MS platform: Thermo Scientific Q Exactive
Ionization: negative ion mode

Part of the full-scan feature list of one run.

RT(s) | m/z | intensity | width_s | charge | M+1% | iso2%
1039 | 141.071 | 1.0e5 | 12 | - | - | -
1039 | 177.903 | 3.3e4 | 36 | - | - | -
1040 | 236.953 | 3.2e5 | 100 | 1 | 15 | -
1040 | 154.939 | 8.6e4 | 12 | - | - | -
1040 | 273.883 | 8.0e4 | 44 | - | - | -
1041 | 192.911 | 2.4e5 | 111 | - | - | -
1042 | 300.870 | 3.2e4 | 61 | - | - | -
1043 | 111.020 | 3.7e5 | 2 | - | - | -
1043 | 124.052 | 1.6e5 | 2 | - | - | -
1043 | 269.212 | 1.3e5 | 2 | - | - | -
1043 | 297.243 | 7.9e4 | 2 | - | - | -
1043 | 213.150 | 7.3e4 | 3 | - | - | -
1043 | 224.166 | 6.9e4 | 2 | - | - | -
1043 | 271.228 | 6.9e4 | 4 | - | - | -
1043 | 164.072 | 5.8e4 | 3 | - | - | -
1043 | 114.020 | 5.3e4 | 68 | - | - | -
1043 | 144.067 | 4.3e4 | 7 | - | - | -
1043 | 173.118 | 4.1e4 | 4 | - | - | -
1044 | 130.061 | 3.1e5 | 2 | - | - | -
1044 | 117.056 | 2.0e5 | 3 | - | - | -
1044 | 98.025 | 2.0e5 | 2 | - | - | -
1044 | 92.034 | 1.4e5 | 2 | - | - | -
1044 | 151.061 | 1.1e5 | 2 | - | - | -
1044 | 105.017 | 1.0e5 | 2 | - | - | -
1044 | 116.035 | 1.0e5 | 3 | - | - | -
1044 | 137.061 | 8.6e4 | 3 | - | - | -
1044 | 144.045 | 8.0e4 | 3 | - | - | -
1044 | 145.087 | 7.3e4 | 3 | - | - | -
1044 | 99.047 | 7.1e4 | 2 | - | - | -
1044 | 77.015 | 6.8e4 | 3 | - | - | -
1044 | 124.040 | 6.8e4 | 3 | - | - | -
1044 | 165.078 | 6.4e4 | 3 | - | - | -
1044 | 118.030 | 6.4e4 | 2 | - | - | -
1044 | 90.028 | 6.3e4 | 3 | - | - | -
1044 | 346.260 | 5.7e4 | 2 | - | - | -
1044 | 130.051 | 5.5e4 | 3 | - | - | -
1044 | 109.030 | 5.2e4 | 2 | - | - | -
1044 | 196.073 | 4.9e4 | 2 | - | - | -
1044 | 84.009 | 4.8e4 | 4 | - | - | -
1044 | 139.020 | 4.7e4 | 3 | - | - | -
1044 | 391.021 | 4.4e4 | 2 | - | - | -
1044 | 137.072 | 4.1e4 | 4 | - | - | -
1044 | 191.113 | 3.9e4 | 7 | - | - | -
1044 | 148.063 | 3.7e4 | 4 | - | - | -
1044 | 221.155 | 3.1e4 | 5 | - | - | -
1044 | 89.051 | 3.1e4 | 8 | - | - | -
1045 | 196.904 | 7.7e4 | 104 | - | - | -
1050 | 210.932 | 9.7e4 | 69 | - | - | -
1050 | 127.948 | 5.3e4 | 145 | - | - | -
1050 | 312.891 | 5.8e4 | 85 | - | - | -
1051 | 194.820 | 3.8e4 | 30 | - | - | -
1052 | 124.052 | 1.5e5 | 4 | - | - | -
1052 | 269.212 | 1.2e5 | 2 | - | - | -
1052 | 297.243 | 8.5e4 | 2 | - | - | -
1052 | 99.047 | 8.2e4 | 4 | - | - | -
1052 | 271.228 | 7.7e4 | 2 | - | - | -
1053 | 262.953 | 3.3e4 | 62 | - | - | -
1054 | 130.061 | 3.3e5 | 2 | - | - | -
1054 | 92.034 | 9.0e4 | 2 | - | - | -
1054 | 111.057 | 8.5e4 | 2 | - | - | -
1054 | 165.078 | 7.0e4 | 2 | - | - | -
1054 | 120.038 | 6.5e4 | 3 | - | - | -
1054 | 151.051 | 5.9e4 | 4 | - | - | -
1054 | 138.067 | 4.3e4 | 4 | - | - | -
1054 | 137.072 | 4.3e4 | 4 | - | - | -
1054 | 132.057 | 4.3e4 | 6 | - | - | -
1054 | 196.073 | 3.3e4 | 10 | - | - | -
1054 | 138.056 | 3.1e4 | 5 | - | - | -
1055 | 252.924 | 3.2e5 | 134 | - | - | -
1055 | 330.902 | 6.4e4 | 86 | - | - | -
1056 | 97.000 | 6.3e4 | 10 | - | - | -
1058 | 313.931 | 3.6e5 | 63 | - | - | -
1059 | 315.927 | 3.6e4 | 57 | - | - | -
1059 | 232.925 | 1.0e5 | 78 | - | - | -
1059 | 213.964 | 7.5e4 | 144 | - | - | -
1060 | 278.000 | 1.5e5 | 84 | - | - | -
1060 | 94.951 | 8.9e4 | 3 | - | - | -
1060 | 247.990 | 4.2e4 | 70 | - | - | -
1061 | 237.950 | 1.5e5 | 83 | - | - | -
1061 | 208.935 | 2.4e5 | 69 | - | - | -
1061 | 124.052 | 1.8e5 | 3 | - | - | -
1061 | 269.212 | 1.3e5 | 4 | - | - | -
1061 | 164.072 | 7.4e4 | 4 | - | - | -
1061 | 271.228 | 7.4e4 | 3 | - | - | -
1062 | 141.071 | 9.8e4 | 15 | - | - | -
1062 | 95.010 | 9.2e4 | 15 | - | - | -
1062 | 155.064 | 9.9e4 | 16 | - | - | -
1063 | 233.979 | 3.8e4 | 64 | - | - | -
1064 | 154.940 | 9.6e4 | 3 | - | - | -
1064 | 95.976 | 1.7e5 | 138 | - | - | -
1065 | 76.970 | 3.3e5 | 26 | - | - | -
1065 | 95.011 | 9.3e4 | 6 | - | - | -
1065 | 141.071 | 8.3e4 | 12 | - | - | -
1065 | 97.000 | 3.5e4 | 4 | - | - | -
1067 | 166.984 | 1.6e5 | 161 | - | - | -
1067 | 227.005 | 4.2e4 | 155 | - | - | -
1067 | 124.052 | 1.7e5 | 2 | - | - | -
1067 | 269.212 | 1.2e5 | 2 | - | - | -
1067 | 137.036 | 1.0e5 | 2 | - | - | -
1067 | 92.034 | 9.4e4 | 2 | - | - | -
